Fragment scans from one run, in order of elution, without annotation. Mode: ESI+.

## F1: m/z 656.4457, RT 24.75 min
Peak m/z | int
:-: | :-:
307.2632 | 1
309.2798 | 2
589.4796 | 1
653.9719 | 2
654.4673 | 2
656.4462 | 100

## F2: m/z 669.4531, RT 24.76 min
Peak m/z | int
:-: | :-:
667.5463 | 1
669.4536 | 100

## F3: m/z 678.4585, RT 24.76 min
Peak m/z | int
:-: | :-:
309.2804 | 1
647.4418 | 8
647.9443 | 4
648.4436 | 1
675.9852 | 5
676.4825 | 3
678.4595 | 100

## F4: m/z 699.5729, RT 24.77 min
Peak m/z | int
:-: | :-:
647.4421 | 1
647.9433 | 1
665.4520 | 4
665.9534 | 3
666.4542 | 2
669.4549 | 15
669.9553 | 4
697.4966 | 6
697.9965 | 6
699.5736 | 100

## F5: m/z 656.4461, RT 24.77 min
Peak m/z | int
:-: | :-:
307.2623 | 1
309.2793 | 1
589.4199 | 1
589.4789 | 1
625.4320 | 1
653.9708 | 3
654.4619 | 4
656.4454 | 100

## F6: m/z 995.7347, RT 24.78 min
Peak m/z | int
:-: | :-:
727.4947 | 1
959.6679 | 1
960.1752 | 1
960.6741 | 1
992.7645 | 1
993.7634 | 2
995.7353 | 100

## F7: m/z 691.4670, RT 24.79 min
Peak m/z | int
:-: | :-:
309.2792 | 1
655.4402 | 1
655.9438 | 1
656.4454 | 3
656.9478 | 2
657.4500 | 1
691.4677 | 100

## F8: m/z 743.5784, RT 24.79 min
Peak m/z | int
:-: | :-:
678.4608 | 2
678.9618 | 2
691.4670 | 3
691.9661 | 2
692.4683 | 1
712.5015 | 2
741.5217 | 5
742.0229 | 6
743.5782 | 100

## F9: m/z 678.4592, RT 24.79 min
Peak m/z | int
:-: | :-:
309.2779 | 1
642.9339 | 1
647.4417 | 5
647.9414 | 2
648.4446 | 1
675.9851 | 8
676.4838 | 5
678.4589 | 100

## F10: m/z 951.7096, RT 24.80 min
Peak m/z | int
:-: | :-:
226.9525 | 1
930.6279 | 2
930.9631 | 2
948.7421 | 4
949.7416 | 8
951.7090 | 100

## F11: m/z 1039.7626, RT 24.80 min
Peak m/z | int
:-: | :-:
757.5071 | 2
771.5241 | 2
1037.7854 | 2
1039.7614 | 100

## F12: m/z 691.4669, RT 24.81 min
Peak m/z | int
:-: | :-:
309.2790 | 1
656.4451 | 1
691.4667 | 100

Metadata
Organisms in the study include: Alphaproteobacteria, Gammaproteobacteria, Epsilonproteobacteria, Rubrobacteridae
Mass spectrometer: maXis
Sample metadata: method: C18 reversed phase, positive ESI, maXis QToF; extract: acetone extract of biomass; material: bacterial cells
Study: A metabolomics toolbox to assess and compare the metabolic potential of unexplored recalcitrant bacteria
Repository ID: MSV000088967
